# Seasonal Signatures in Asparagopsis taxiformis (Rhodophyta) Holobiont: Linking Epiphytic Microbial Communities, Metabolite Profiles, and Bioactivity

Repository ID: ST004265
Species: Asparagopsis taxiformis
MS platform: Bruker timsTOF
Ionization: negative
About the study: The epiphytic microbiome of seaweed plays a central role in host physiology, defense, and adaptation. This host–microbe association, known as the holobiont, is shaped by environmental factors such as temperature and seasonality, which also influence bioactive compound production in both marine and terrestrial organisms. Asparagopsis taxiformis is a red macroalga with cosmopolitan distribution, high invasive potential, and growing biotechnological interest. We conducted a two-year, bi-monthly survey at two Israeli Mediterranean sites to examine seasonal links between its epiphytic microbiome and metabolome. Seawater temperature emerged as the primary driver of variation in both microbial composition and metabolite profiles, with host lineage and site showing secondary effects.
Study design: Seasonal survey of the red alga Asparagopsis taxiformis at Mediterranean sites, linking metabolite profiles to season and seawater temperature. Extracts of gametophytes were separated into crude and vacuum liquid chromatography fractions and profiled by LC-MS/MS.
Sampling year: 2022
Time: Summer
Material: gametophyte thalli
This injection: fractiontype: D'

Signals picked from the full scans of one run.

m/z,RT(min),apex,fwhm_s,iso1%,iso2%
282.861,6.25,1.8e3,10,-,-
762.443,6.25,1.7e3,9,-,-
378.828,6.25,1.6e3,27,-,-
498.723,6.25,1.5e3,6,-,-
206.950,6.28,5.7e3,136,-,-
292.192,6.28,5.5e3,6,-,-
540.734,6.28,4.9e3,10,-,-
478.762,6.28,4.6e3,9,-,-
692.607,6.28,4.4e3,10,-,-
294.904,6.28,4.0e3,94,-,-
632.587,6.28,3.8e3,10,-,-
352.213,6.28,3.2e3,7,-,-
277.145,6.28,2.6e3,8,-,-
430.934,6.28,2.6e3,9,-,-
766.439,6.28,2.5e3,9,-,-
764.442,6.28,2.4e3,12,-,-
642.558,6.28,2.0e3,6,-,-
270.844,6.28,1.7e3,8,-,-
350.851,6.28,1.6e3,24,-,-
242.830,6.28,1.4e3,16,-,-
546.726,6.28,1.4e3,9,-,-
314.915,6.28,1.3e3,11,-,-
246.826,6.28,1.3e3,11,-,-
286.857,6.28,1.3e3,9,-,-
542.731,6.30,6.9e3,9,-,-
494.673,6.30,6.6e3,60,-,-
693.608,6.30,4.6e3,9,-,-
544.729,6.30,4.3e3,10,-,-
636.738,6.30,4.1e3,10,-,-
628.746,6.30,4.0e3,13,-,-
313.181,6.30,3.2e3,7,-,-
510.687,6.30,1.9e3,17,-,-
584.622,6.30,1.7e3,9,-,-
250.754,6.30,1.3e3,26,-,-
492.675,6.33,4.7e3,59,-,-
594.608,6.33,3.9e3,15,-,-
378.901,6.33,3.8e3,9,-,-
826.531,6.33,3.5e3,10,-,-
460.825,6.33,3.4e3,8,-,-
638.581,6.33,3.3e3,10,-,-
636.584,6.33,3.2e3,15,-,-
828.528,6.33,3.0e3,12,-,-
458.828,6.33,2.9e3,8,-,-
258.980,6.33,2.8e3,6,-,-
730.572,6.33,2.7e3,8,-,-
136.924,6.33,2.3e3,6,-,-
380.899,6.33,2.2e3,7,-,-
269.213,6.33,2.1e3,9,-,-
376.904,6.33,2.0e3,16,-,-
582.672,6.33,2.0e3,9,-,-
732.570,6.33,1.8e3,6,-,-
824.531,6.33,1.8e3,12,-,-
830.526,6.33,1.7e3,6,-,-
674.598,6.33,1.6e3,8,-,-
584.670,6.33,1.6e3,9,-,-
516.761,6.33,1.5e3,6,-,-
728.577,6.33,1.5e3,12,-,-
586.617,6.33,1.3e3,7,-,-
608.688,6.35,5.4e3,13,31,94
496.671,6.35,4.6e3,28,-,-
757.522,6.35,4.2e3,10,-,-
556.691,6.35,3.8e3,12,-,-
520.755,6.35,3.8e3,10,-,-
518.759,6.35,3.4e3,12,-,-
622.562,6.35,2.8e3,10,-,-
512.802,6.35,2.7e3,10,-,-
620.562,6.35,2.7e3,9,-,-
239.060,6.35,2.6e3,7,-,-
328.930,6.35,2.5e3,9,-,-
204.913,6.35,2.3e3,139,-,-
755.525,6.35,2.2e3,6,-,-
640.496,6.35,2.0e3,16,-,-
662.599,6.35,2.0e3,10,-,-
514.799,6.35,1.9e3,10,-,-
612.687,6.35,1.9e3,15,-,-
664.597,6.35,1.8e3,8,-,-
666.595,6.35,1.6e3,6,-,-
738.530,6.35,1.6e3,6,-,-
679.594,6.35,1.5e3,8,-,-
750.429,6.37,5.7e3,14,-,-
554.694,6.37,4.6e3,22,-,-
634.585,6.37,3.5e3,20,-,-
624.567,6.37,2.9e3,9,-,-
606.680,6.37,2.4e3,43,-,-
670.607,6.37,1.5e3,10,-,-
448.726,6.37,1.3e3,26,-,-
350.871,6.37,1.2e3,10,-,-
228.932,6.40,6.4e3,89,-,-
756.424,6.40,5.5e3,14,-,-
315.255,6.40,3.2e3,9,-,-
776.409,6.40,3.1e3,6,-,-
778.406,6.40,3.0e3,6,-,-
748.431,6.40,2.2e3,12,-,-
315.197,6.40,2.1e3,9,-,-
416.723,6.40,1.6e3,10,-,-
662.513,6.42,3.3e3,6,-,-
704.510,6.42,1.7e3,21,-,-
350.835,6.42,1.5e3,51,-,-
410.854,6.42,1.4e3,20,-,-
510.670,6.45,3.8e3,10,-,-
702.513,6.45,2.5e3,23,-,-
548.662,6.45,2.4e3,45,-,-
162.920,6.45,1.9e3,28,-,-
267.197,6.45,1.8e3,7,-,-
728.504,6.45,1.7e3,11,-,-
158.939,6.45,1.6e3,14,-,-
255.161,6.45,1.5e3,12,-,-
512.682,6.48,7.0e3,10,-,-
772.451,6.48,5.4e3,10,-,-
596.590,6.48,5.4e3,8,-,-
774.450,6.48,5.1e3,11,-,-
502.647,6.48,4.6e3,8,-,-
477.956,6.48,4.2e3,16,-,-
776.449,6.48,3.2e3,7,-,-
534.673,6.48,3.1e3,7,-,-
526.682,6.48,3.0e3,18,-,-
211.171,6.48,2.9e3,12,-,-
770.454,6.48,2.9e3,8,-,-
164.899,6.48,2.6e3,22,-,-
550.661,6.48,2.5e3,37,-,-
758.426,6.48,2.5e3,14,-,-
768.427,6.48,2.2e3,16,-,-
144.965,6.48,2.1e3,221,-,-
755.424,6.48,2.1e3,11,-,-
753.425,6.48,1.8e3,9,-,-
562.601,6.48,1.4e3,12,-,-
630.658,6.51,6.7e3,11,-,-
564.747,6.51,6.4e3,11,-,-
444.812,6.51,6.2e3,11,-,-
760.431,6.51,6.0e3,8,-,-
446.810,6.51,6.0e3,13,-,-
766.426,6.51,5.5e3,8,-,-
424.835,6.51,5.4e3,9,-,-
420.839,6.51,5.1e3,11,-,-
724.600,6.51,4.6e3,12,-,-
710.585,6.51,4.2e3,11,-,-
722.602,6.51,4.0e3,9,-,-
726.598,6.51,3.8e3,12,-,-
588.597,6.51,3.4e3,15,-,-
626.661,6.51,2.9e3,10,-,-
708.587,6.51,2.7e3,13,-,-
662.684,6.51,2.6e3,13,-,-
660.686,6.51,2.6e3,12,-,-
632.657,6.51,2.5e3,12,-,-
804.526,6.51,2.4e3,15,-,-
806.526,6.51,2.4e3,26,-,-
712.582,6.51,2.4e3,17,-,-
162.901,6.51,2.4e3,30,-,-
448.808,6.51,2.3e3,8,-,-
442.814,6.51,2.1e3,12,-,-
570.727,6.51,1.9e3,11,-,-
632.503,6.51,1.8e3,22,-,-
160.922,6.51,1.8e3,36,-,-
332.823,6.51,1.7e3,37,-,-
298.821,6.51,1.6e3,8,-,-
418.896,6.51,1.4e3,8,-,-
368.800,6.51,1.4e3,9,-,-
546.663,6.51,1.3e3,18,-,-
522.745,6.53,6.2e3,7,-,-
636.499,6.53,5.5e3,27,-,-
766.504,6.53,5.2e3,7,-,-
520.748,6.53,5.1e3,7,-,-
560.707,6.53,4.4e3,9,-,-
602.672,6.53,4.2e3,7,-,-
634.500,6.53,3.9e3,28,-,-
271.229,6.53,3.3e3,17,-,-
426.806,6.53,3.2e3,7,-,-
394.858,6.53,3.2e3,9,-,-
574.724,6.53,2.8e3,22,-,-
334.818,6.53,2.5e3,14,-,-
600.675,6.53,2.2e3,5,-,-
432.758,6.53,2.1e3,47,-,-
428.803,6.53,2.0e3,7,-,-
356.827,6.56,5.8e3,7,-,-
472.753,6.56,4.7e3,23,-,-
682.506,6.56,4.3e3,9,-,-
473.960,6.56,3.8e3,15,-,-
257.155,6.56,3.7e3,7,-,-
814.508,6.56,3.5e3,7,-,-
354.828,6.56,3.1e3,5,-,-
586.599,6.56,2.9e3,13,-,-
358.824,6.56,2.8e3,5,-,-
534.690,6.56,2.8e3,5,-,-
468.676,6.56,2.7e3,43,-,-
516.682,6.56,2.5e3,8,-,-
354.866,6.56,2.4e3,5,-,-
440.745,6.56,2.3e3,5,-,-
566.696,6.56,2.2e3,5,-,-
312.836,6.56,2.2e3,7,-,-
479.929,6.56,1.8e3,12,-,-
376.023,6.56,1.7e3,10,-,-
284.974,6.56,1.7e3,12,-,-
450.724,6.56,1.4e3,20,-,-
724.505,6.56,1.2e3,10,-,-
414.747,6.57,6.9e3,41,-,-
816.458,6.57,5.4e3,7,-,-
822.452,6.57,5.4e3,7,-,-
816.506,6.57,4.2e3,8,-,-
818.504,6.57,3.9e3,13,-,-
410.751,6.57,2.9e3,32,-,-
